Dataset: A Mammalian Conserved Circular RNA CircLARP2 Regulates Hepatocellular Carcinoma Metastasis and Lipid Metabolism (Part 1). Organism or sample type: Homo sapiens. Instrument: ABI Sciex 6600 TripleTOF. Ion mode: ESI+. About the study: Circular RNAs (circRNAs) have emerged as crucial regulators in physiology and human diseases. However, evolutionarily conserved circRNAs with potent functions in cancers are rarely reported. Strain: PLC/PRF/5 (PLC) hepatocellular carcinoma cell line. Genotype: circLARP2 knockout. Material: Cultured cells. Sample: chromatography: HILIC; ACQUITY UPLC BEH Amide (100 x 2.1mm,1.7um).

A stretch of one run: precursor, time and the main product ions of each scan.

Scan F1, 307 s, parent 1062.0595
Very strong at m/z 570.0488	734.0585	898.0623.
Strong at m/z 515.0132	652.0640	678.9977	816.0511	843.0417	980.0582.
Medium at m/z 269.0031	433.0089	597.0061	761.0248	925.0190.

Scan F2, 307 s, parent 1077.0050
Very strong at m/z 268.9939	269.0100	432.9943	514.9940	515.0291	570.0454	597.0302	679.0013	734.0623	761.0364	843.0254	843.0540	852.0295	935.0469.

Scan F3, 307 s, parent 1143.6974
Very strong at m/z 433.0001	515.0068	679.0270	761.0131	816.0511	842.9887	843.0295	898.0875	898.1212	980.0626	1007.0278.
Strong at m/z 734.0509	925.0362	1089.0428.

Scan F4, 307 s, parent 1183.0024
Very strong at m/z 515.0004	843.0336	1007.0189	1030.9948	1112.9670.
Strong at m/z 432.9884	515.0291	597.0061	761.0131	842.9764	925.0062	1089.0614	1112.9998	1113.0280.

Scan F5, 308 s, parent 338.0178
Very strong at m/z 174.0138	195.9979.
Strong at m/z 104.9894.

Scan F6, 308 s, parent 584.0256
Very strong at m/z 277.9986	338.0208	360.0016.
Strong at m/z 160.0313	186.9970	269.0029	324.0441	441.9937.
Medium at m/z 104.9923	174.0175	195.9939	256.0128	270.0087	325.0314.

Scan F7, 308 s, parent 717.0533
Very strong at m/z 268.9960	432.9998	515.0065.
Strong at m/z 186.9932	280.9986	344.9724	344.9906	351.0014	372.9865	390.9826	427.0001	444.9974	454.9893	536.9882.

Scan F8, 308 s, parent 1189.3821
Very strong at m/z 432.9969	515.0033	597.0264	679.0302	734.0276	760.9933	843.0494	898.0533	898.0912	925.0314	1006.9648	1006.9826	1007.0093	1007.0540.

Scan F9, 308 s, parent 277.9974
Very strong at m/z 196.0018.
Strong at m/z 195.9821.

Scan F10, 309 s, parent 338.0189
Very strong at m/z 174.0175	195.9939.
Medium at m/z 104.9923.

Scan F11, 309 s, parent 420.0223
Very strong at m/z 174.0101	196.0018	277.9939.
Strong at m/z 104.9894	256.0105.
Medium at m/z 186.9874.

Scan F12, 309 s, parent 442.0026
Very strong at m/z 195.9939.
Strong at m/z 277.9986.
Medium at m/z 104.9908.
